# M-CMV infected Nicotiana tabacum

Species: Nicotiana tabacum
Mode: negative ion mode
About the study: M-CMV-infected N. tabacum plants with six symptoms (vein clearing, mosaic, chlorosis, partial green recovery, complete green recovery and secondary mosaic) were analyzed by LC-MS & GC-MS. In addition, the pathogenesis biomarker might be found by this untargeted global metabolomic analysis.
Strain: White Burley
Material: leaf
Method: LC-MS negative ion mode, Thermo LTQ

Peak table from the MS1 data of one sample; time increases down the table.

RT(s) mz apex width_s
373 361.4 1.3e3 3
373 945.9 1.2e3 5
373 894.6 1.0e3 3
373 586.8 8.0e2 6
373 471.3 6.7e2 3
374 326.5 2.8e3 4
374 968.5 2.7e3 3
374 780.5 1.8e3 2
374 395.0 1.7e3 6
374 957.7 1.7e3 7
374 652.4 1.6e3 3
374 768.8 1.2e3 2
374 860.8 1.2e3 3
374 496.6 8.2e2 3
374 764.9 7.0e2 4
374 982.3 6.8e2 3
374 711.6 3.7e3 5
374 749.6 3.5e3 2
374 669.5 3.3e3 3
374 911.6 2.1e3 4
374 685.0 1.3e3 5
374 951.3 1.2e3 3
374 895.2 1.1e3 5
374 352.6 1.1e3 5
374 176.2 1.1e3 3
374 965.8 8.4e2 3
374 799.4 7.9e2 3
374 599.3 7.8e2 5
375 900.8 3.3e3 3
375 899.0 1.3e3 6
375 407.8 1.3e3 3
375 971.6 1.1e3 3
375 812.2 9.4e2 5
375 958.2 9.3e2 3
375 771.7 9.3e2 6
375 795.7 8.4e2 4
375 916.5 9.6e2 6
375 930.5 7.2e2 4
375 657.2 6.7e2 4
376 187.1 2.6e3 14
376 898.4 1.3e3 3
376 943.5 9.8e2 2
376 291.2 6.5e2 8
376 400.1 3.0e3 3
376 106.2 2.4e3 12
376 265.0 2.0e3 3
376 194.1 7.6e2 21
376 987.4 7.1e2 2
377 242.9 4.5e3 12
377 334.6 3.3e3 6
377 356.2 2.1e3 8
377 440.1 1.9e3 3
377 399.4 1.5e3 2
377 209.1 1.3e3 9
377 838.5 1.3e3 4
377 891.7 1.3e3 3
377 203.0 1.0e3 9
377 362.3 9.6e2 4
377 210.1 7.2e2 17
377 198.0 3.3e3 16
377 181.1 2.4e3 38
377 315.0 9.6e2 3
377 741.0 7.8e2 4
377 414.7 7.3e2 4
377 491.5 7.0e2 5
377 231.1 6.8e2 14
377 416.7 6.8e2 4
377 842.0 6.7e2 3
377 388.0 6.7e2 6
378 440.7 2.5e3 6
378 264.8 2.2e3 5
378 111.1 2.0e3 4
378 367.7 1.2e3 5
378 350.7 1.2e3 15
378 436.9 9.6e2 6
378 384.9 8.6e2 5
378 235.1 8.0e2 18
378 462.7 7.3e2 7
378 278.5 1.2e3 10
378 286.7 1.1e3 9
379 250.9 3.5e3 10
379 242.2 1.9e3 10
379 264.3 1.7e3 4
379 376.8 8.3e2 8
379 524.5 8.1e2 8
379 378.8 8.0e2 13
379 468.9 7.6e2 5
379 272.9 2.3e3 7
379 484.6 1.4e3 6
379 221.0 1.1e3 6
379 432.6 8.1e2 5
379 430.0 7.7e2 5
379 441.7 6.7e2 3
380 334.9 1.9e3 4
380 272.6 1.5e3 13
380 237.1 1.3e3 14
380 370.2 8.9e2 6
380 353.3 8.0e2 9
380 84.1 6.9e2 6
380 431.2 6.8e2 1
380 606.2 6.4e2 2
380 200.1 1.9e3 21
380 328.1 1.1e3 3
380 311.1 8.7e2 11
380 434.5 8.4e2 4
380 442.8 7.4e2 5
380 303.8 6.7e2 2
381 250.3 2.5e3 8
381 116.0 2.3e3 31
381 387.1 8.5e2 4
381 406.7 8.0e2 5
381 360.0 6.4e2 5
381 280.5 8.9e2 7
381 176.0 8.9e2 21
381 364.7 8.6e2 9
381 485.0 7.3e2 4
381 389.9 6.8e2 6
381 481.0 6.4e2 3
382 154.0 1.0e3 32
382 418.9 9.6e2 5
382 396.4 6.4e2 12
382 111.1 2.6e3 23
382 230.0 9.7e2 18
382 246.1 7.9e2 5
382 409.1 6.5e2 6
383 144.1 5.4e3 28
383 456.8 8.1e2 8
383 501.4 7.3e2 2
383 266.9 1.1e3 27
383 314.9 8.4e2 16
383 258.2 7.0e2 4
383 336.6 6.9e2 3
384 98.1 5.1e3 29
384 207.0 1.5e3 15
384 110.1 9.2e2 18
384 204.1 8.1e2 23
385 163.0 4.7e3 36
385 244.9 1.2e3 8
385 314.3 7.9e2 7
385 390.7 7.5e2 7
385 222.2 1.1e3 13
385 220.1 7.8e2 9
386 88.1 4.0e3 36
386 236.2 1.2e3 7
386 337.0 6.8e2 5
387 317.7 9.0e2 21
387 258.8 1.0e3 12
388 372.2 1.1e3 1
388 246.9 6.6e2 9
388 82.3 1.3e3 4
388 192.1 1.3e3 26
389 81.0 3.8e3 20
389 134.1 3.2e3 25
389 156.1 1.3e3 34
389 252.7 8.6e2 5
389 279.0 8.3e2 4
389 208.0 8.0e2 17
389 316.1 7.6e2 2
390 236.7 2.2e3 20
390 160.2 1.8e3 16
390 272.2 6.8e2 5
390 399.4 6.5e2 7
391 222.8 3.3e3 8
392 192.9 2.0e3 32
392 278.3 7.9e2 7
393 388.9 7.2e2 7
394 228.2 1.0e3 6
394 292.3 9.1e2 2
397 314.3 6.7e2 4
397 263.8 6.4e2 13
398 252.3 6.4e2 6
399 278.8 9.2e2 5
400 281.4 6.9e2 9
403 222.1 1.4e3 5
415 96.2 2.8e3 29
428 222.0 1.0e3 6
428 236.5 8.3e2 8
439 178.3 2.3e3 6
441 160.2 1.2e3 4
445 222.1 1.2e3 5
